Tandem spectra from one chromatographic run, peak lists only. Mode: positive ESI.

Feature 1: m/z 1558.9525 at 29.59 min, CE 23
very strong (>50%):
199.0587	297.6256	375.1246	451.2391	454.3973	511.8510	671.4753	1397.1901

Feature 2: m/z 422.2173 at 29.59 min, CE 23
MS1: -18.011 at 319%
very strong (>50%):
52.7645	53.2626	74.3714	85.6163	118.5235	123.3792	130.4102	135.8670	148.6336	156.2912	254.7040

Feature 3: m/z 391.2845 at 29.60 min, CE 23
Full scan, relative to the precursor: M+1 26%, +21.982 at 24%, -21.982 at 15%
very strong (>50%):
68.0793	74.8834	123.9376	129.1623	169.8139	202.0656

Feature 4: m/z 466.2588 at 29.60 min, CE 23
very strong (>50%):
51.6663	61.7177	63.2392	79.4839	107.6627	132.2682	142.4159	164.3378	174.1432	326.0264

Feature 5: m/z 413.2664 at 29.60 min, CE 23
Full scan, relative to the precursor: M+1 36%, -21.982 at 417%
very strong (>50%):
413.2657
medium (5-20%):
68.9354	128.1463	192.1573	395.0615

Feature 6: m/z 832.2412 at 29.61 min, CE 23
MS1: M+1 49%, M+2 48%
very strong (>50%):
355.0699
strong (20-50%):
299.0620
medium (5-20%):
107.9666	151.9009	239.0948	257.0808	281.0511	336.9287	366.7668	368.9353	412.1025	415.0367	429.0896	470.1413	546.7257	556.9863

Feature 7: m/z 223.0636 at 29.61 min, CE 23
very strong (>50%):
203.0856	223.0636
medium (5-20%):
98.8917

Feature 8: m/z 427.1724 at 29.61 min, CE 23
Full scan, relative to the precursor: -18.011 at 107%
very strong (>50%):
427.1708
strong (20-50%):
202.0657	385.6559
medium (5-20%):
66.9692	137.1126	183.7881	334.7275

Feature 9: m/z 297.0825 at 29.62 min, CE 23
very strong (>50%):
105.1357	202.0890
strong (20-50%):
258.1707	260.9426

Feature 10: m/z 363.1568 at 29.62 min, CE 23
very strong (>50%):
363.1562
strong (20-50%):
148.9257	233.0544
medium (5-20%):
62.9297	79.0771

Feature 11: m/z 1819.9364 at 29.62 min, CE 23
very strong (>50%):
193.8450	206.6871	331.1411	377.2963	392.1918	586.1982	588.7779	1044.3308	1136.0790	1438.3107

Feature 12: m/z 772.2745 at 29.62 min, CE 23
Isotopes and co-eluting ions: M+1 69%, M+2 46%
very strong (>50%):
105.1211	202.0890	267.2715	534.8531	730.7585	741.5265

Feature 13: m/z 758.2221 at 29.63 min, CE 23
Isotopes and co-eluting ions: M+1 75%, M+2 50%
very strong (>50%):
299.0616	429.0889	503.1075
strong (20-50%):
239.0947	281.0512	355.0702	359.0282	415.0365
medium (5-20%):
88.9784	148.1706	149.0452	167.0556	221.0848	225.0429	295.1033	418.3872
weak (<5%):
105.9828	746.0196

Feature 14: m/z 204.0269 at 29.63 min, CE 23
very strong (>50%):
204.0269
strong (20-50%):
88.9781
medium (5-20%):
65.9140

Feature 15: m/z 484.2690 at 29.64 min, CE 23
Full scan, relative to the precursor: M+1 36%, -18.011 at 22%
very strong (>50%):
58.0158	202.0657	285.9456	484.2756
strong (20-50%):
150.8838	246.1599	254.7429	368.9305

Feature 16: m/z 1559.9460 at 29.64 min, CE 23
very strong (>50%):
203.6534	210.4486	240.1709	240.7621	276.7020	614.0060	717.5496	1417.8027	1558.1750

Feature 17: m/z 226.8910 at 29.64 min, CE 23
very strong (>50%):
68.2967	95.2834	100.1007	102.2876	102.6557	121.9720	162.6822

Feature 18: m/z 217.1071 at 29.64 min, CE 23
very strong (>50%):
217.1067
strong (20-50%):
155.0700	202.0657
medium (5-20%):
118.0225	131.1655	180.0931

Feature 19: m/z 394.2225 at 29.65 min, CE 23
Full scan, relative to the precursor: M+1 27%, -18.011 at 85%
very strong (>50%):
88.9779	93.0384	124.0559	130.1378	172.1667	252.2040	259.2948

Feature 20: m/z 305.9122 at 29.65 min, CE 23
very strong (>50%):
50.9349	51.5236	53.7935	54.5370	55.5230	72.4617	75.4397	76.0882	84.3569	92.2064	129.6845	251.3096

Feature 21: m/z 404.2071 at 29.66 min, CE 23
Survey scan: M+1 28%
very strong (>50%):
88.9994	109.8846	149.9400	302.0702	302.0920	350.0150	353.9443

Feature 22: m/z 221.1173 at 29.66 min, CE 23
very strong (>50%):
221.1171
strong (20-50%):
90.9767
weak (<5%):
112.9498	181.1920

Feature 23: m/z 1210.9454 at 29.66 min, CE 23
very strong (>50%):
140.1834	202.0657	203.0706	245.0318	387.0976	504.3708	620.9246	661.0956	824.8554	855.3459	1182.3528

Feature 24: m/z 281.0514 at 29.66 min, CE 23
very strong (>50%):
281.0504
strong (20-50%):
70.0785	89.0251	153.8370	215.7839

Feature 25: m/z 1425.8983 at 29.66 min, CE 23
very strong (>50%):
191.0408	217.1493	346.4148	429.2284	596.2778	1094.0516

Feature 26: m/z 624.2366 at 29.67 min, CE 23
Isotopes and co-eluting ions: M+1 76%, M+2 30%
very strong (>50%):
202.0891	239.0950	611.5646
strong (20-50%):
396.4548

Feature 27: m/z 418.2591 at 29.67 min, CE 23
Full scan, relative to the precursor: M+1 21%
very strong (>50%):
52.9177	57.0543	65.0848	85.0063	115.1103	400.1150

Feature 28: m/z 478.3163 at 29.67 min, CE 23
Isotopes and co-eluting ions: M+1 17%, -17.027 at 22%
very strong (>50%):
52.7906	54.4024	54.8678	55.4780	59.5180	63.4586	77.8686	80.7087	85.8136	86.7723	90.7483	96.3214	110.8184	129.2582	167.0566	204.5892	272.8245

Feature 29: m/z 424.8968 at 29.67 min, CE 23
very strong (>50%):
53.0288	76.1114	123.0230

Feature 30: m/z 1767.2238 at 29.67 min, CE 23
very strong (>50%):
160.8967	202.0889	1371.1064
strong (20-50%):
307.4455

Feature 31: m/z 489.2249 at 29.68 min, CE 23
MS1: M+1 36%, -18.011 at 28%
very strong (>50%):
489.2246
medium (5-20%):
62.8989	231.2419	400.9843

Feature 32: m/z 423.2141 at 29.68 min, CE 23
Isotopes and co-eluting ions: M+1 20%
very strong (>50%):
423.2141
medium (5-20%):
51.9675	88.9783	223.2551	288.7798	408.7281

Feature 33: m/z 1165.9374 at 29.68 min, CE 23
very strong (>50%):
344.3454	418.5130	849.2357	1079.6949

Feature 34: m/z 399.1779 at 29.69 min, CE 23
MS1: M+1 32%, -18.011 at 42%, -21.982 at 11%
very strong (>50%):
399.1776
weak (<5%):
61.0906	65.9209	137.9462	186.9081	240.7887	309.7266

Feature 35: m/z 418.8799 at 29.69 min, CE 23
very strong (>50%):
59.3721	71.7426	89.6809	90.8403	91.1903	101.4317	117.6277	126.5695	130.7498	163.9806	224.1697	302.3130	410.5091

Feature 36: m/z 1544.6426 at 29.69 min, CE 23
very strong (>50%):
150.7393	202.0660	230.8560	243.9378	328.2950	353.7587	444.0577	564.5729	648.7637	788.9918	1001.4717	1053.1737	1076.1522	1358.7173

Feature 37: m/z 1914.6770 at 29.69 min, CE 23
very strong (>50%):
155.3472	189.8133	250.3638	438.1397	438.7509	449.3745	453.2476	463.9092	676.7107	707.2115	1406.5427

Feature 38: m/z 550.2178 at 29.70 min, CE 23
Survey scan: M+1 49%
very strong (>50%):
83.0734	152.1352	168.1403	193.1766	219.9206	313.7885	334.8587	344.3291

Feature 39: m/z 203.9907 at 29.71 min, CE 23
very strong (>50%):
203.9905
medium (5-20%):
88.9781	130.8288

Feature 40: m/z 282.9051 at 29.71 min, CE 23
very strong (>50%):
52.2359	59.4806	67.4889	67.7439	79.7921	165.4427	185.0527

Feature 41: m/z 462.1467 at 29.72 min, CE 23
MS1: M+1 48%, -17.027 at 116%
very strong (>50%):
50.1424	56.9249	57.5771	60.9218	62.4748	72.8552	79.1416	83.7449	113.5887	155.8846	189.3009	204.6348	264.4413

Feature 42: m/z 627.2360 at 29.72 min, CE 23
very strong (>50%):
202.0892
strong (20-50%):
156.0497	542.8420	587.2814

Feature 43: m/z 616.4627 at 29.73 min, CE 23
very strong (>50%):
132.9459	202.0891	299.2805	307.0582	593.4049

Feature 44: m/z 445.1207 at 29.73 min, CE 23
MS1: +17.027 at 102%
very strong (>50%):
61.0491	254.7506	332.8333	359.0273

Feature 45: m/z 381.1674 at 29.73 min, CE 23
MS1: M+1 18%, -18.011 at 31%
very strong (>50%):
381.1674
medium (5-20%):
175.2232	274.3428	375.0478

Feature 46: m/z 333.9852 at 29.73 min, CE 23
very strong (>50%):
65.2025	68.3565	85.5019	123.7710	204.0270	249.8513	328.1375

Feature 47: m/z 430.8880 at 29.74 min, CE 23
very strong (>50%):
113.8857	197.9679	360.0278	361.0277
strong (20-50%):
54.8935	65.9906	128.1338	345.2483

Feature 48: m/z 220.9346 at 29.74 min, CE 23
very strong (>50%):
90.9766
medium (5-20%):
75.8938	199.9197

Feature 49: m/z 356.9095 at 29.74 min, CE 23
very strong (>50%):
72.9969	73.0466	173.1043	293.2753	301.1354	327.8961

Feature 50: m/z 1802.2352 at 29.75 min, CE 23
very strong (>50%):
168.8470	173.7838	178.2887	234.3546	284.7429	285.3641	381.8081	384.8955	477.9175	527.2687	894.2126	908.5535	1121.4525	1128.4752

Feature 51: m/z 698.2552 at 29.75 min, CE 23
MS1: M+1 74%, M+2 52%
very strong (>50%):
239.0947	295.1031
strong (20-50%):
185.0301	194.9533	248.8800	264.9582	329.0145	669.1348

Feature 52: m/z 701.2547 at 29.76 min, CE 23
very strong (>50%):
203.0853
strong (20-50%):
101.1084	110.0381	147.9803	311.3797	348.3775	425.9936	471.5177
medium (5-20%):
94.8600	123.8959	134.9937	224.0947	324.9817	433.4279	496.9655	606.1250

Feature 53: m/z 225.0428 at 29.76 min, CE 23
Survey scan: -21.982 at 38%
very strong (>50%):
225.0430
strong (20-50%):
56.0529	126.8901	165.1936

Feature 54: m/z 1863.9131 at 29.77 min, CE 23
very strong (>50%):
173.5807	332.7970	421.6053	444.6815	1070.3250	1752.2401

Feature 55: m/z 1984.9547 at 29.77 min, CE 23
very strong (>50%):
154.7033	189.7539	204.9020	207.8549	227.3461	284.1136	299.2166	455.1726	577.2988	892.4286	1351.3086	1572.5428

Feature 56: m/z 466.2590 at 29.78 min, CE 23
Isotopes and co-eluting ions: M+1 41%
very strong (>50%):
55.3405	58.3147	59.2267	98.7633	209.6818	222.6496

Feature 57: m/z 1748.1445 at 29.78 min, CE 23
very strong (>50%):
273.6218	362.1546	395.1922	414.0359	516.1408	719.4296	1121.4006

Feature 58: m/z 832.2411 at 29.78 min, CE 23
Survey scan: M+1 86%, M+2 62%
very strong (>50%):
355.0700
strong (20-50%):
299.0620	429.0892
medium (5-20%):
100.8943	221.0843	239.0943	281.0530	342.3083	359.0293	590.1082	740.3158	755.5093

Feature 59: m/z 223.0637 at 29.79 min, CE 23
very strong (>50%):
223.0635
strong (20-50%):
102.9196
medium (5-20%):
65.0617	71.9337	170.0067

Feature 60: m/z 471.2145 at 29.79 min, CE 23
very strong (>50%):
471.2152
strong (20-50%):
67.9111	85.0167	192.9366
medium (5-20%):
77.9837	230.0827

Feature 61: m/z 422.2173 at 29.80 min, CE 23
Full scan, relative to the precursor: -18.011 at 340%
very strong (>50%):
126.8591	190.7990	272.9894	310.1239	358.1615

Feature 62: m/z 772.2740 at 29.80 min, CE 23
very strong (>50%):
84.0776	119.1228	145.8926	167.1355	167.1444	210.2227	296.8740

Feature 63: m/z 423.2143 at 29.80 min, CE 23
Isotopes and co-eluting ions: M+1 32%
very strong (>50%):
50.9651	195.9199	282.8852	298.6727	312.0449	379.7862

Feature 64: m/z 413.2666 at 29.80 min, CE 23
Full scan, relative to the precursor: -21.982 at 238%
very strong (>50%):
413.2662
medium (5-20%):
85.0971	94.9574	162.8895	196.8685	256.3172	313.7778

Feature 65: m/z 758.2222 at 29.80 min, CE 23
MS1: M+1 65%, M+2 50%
very strong (>50%):
299.0617	429.0886	503.1071
strong (20-50%):
239.0949	281.0506	355.0698	359.0291	415.0364
medium (5-20%):
149.0449	167.0556	221.0842	223.0639	225.0430	295.1040	341.0179	758.2204
weak (<5%):
350.7121	369.1205

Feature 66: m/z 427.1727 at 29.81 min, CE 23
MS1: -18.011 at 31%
very strong (>50%):
202.0890	427.1730
strong (20-50%):
83.1153	200.8778	202.0660	208.8856	252.9335	304.2292

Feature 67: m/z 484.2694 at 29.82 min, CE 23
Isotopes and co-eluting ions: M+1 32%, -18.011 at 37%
very strong (>50%):
202.0657	484.2743
strong (20-50%):
61.0705	62.9938	89.0599	93.9287	122.9572	198.9185	226.2509	250.7249	268.9997	271.7830	362.0737

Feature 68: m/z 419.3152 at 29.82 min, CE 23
very strong (>50%):
52.9593	66.9484	88.9781	188.1938	194.0675

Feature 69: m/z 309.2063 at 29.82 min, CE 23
very strong (>50%):
55.6538	86.3545	109.7159	118.2705	145.1928	149.4023	168.5929	204.5023	218.7779	223.7604	247.7043

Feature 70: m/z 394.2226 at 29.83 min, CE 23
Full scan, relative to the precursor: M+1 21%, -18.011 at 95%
very strong (>50%):
58.0203	91.0128	123.9082	154.1701	202.0658	240.2398	274.9352	284.3147	336.3975
strong (20-50%):
79.0711

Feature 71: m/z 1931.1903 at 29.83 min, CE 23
very strong (>50%):
202.0889	567.1661	645.3246	1349.9634	1728.5529	1837.2666
strong (20-50%):
158.5512	236.0807	242.9132	266.2076	360.8924

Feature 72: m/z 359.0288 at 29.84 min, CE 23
very strong (>50%):
152.1050	166.0744	313.9020	313.9252

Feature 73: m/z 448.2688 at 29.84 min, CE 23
very strong (>50%):
59.4380	63.9769	70.9471	80.4261	81.3679	215.3697	254.0513	346.4482

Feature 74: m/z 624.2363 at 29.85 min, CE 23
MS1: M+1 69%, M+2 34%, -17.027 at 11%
very strong (>50%):
107.8643	111.0450	444.2495	525.9453	549.7581	589.4307

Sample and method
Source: Homo sapiens
MS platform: Thermo Orbitrap Exploris 240
Material: cultured fibroblast cells
Time: 48 hours post infection
Treatment: mock infection
Strain: HFF-hTERT fibroblasts
Sample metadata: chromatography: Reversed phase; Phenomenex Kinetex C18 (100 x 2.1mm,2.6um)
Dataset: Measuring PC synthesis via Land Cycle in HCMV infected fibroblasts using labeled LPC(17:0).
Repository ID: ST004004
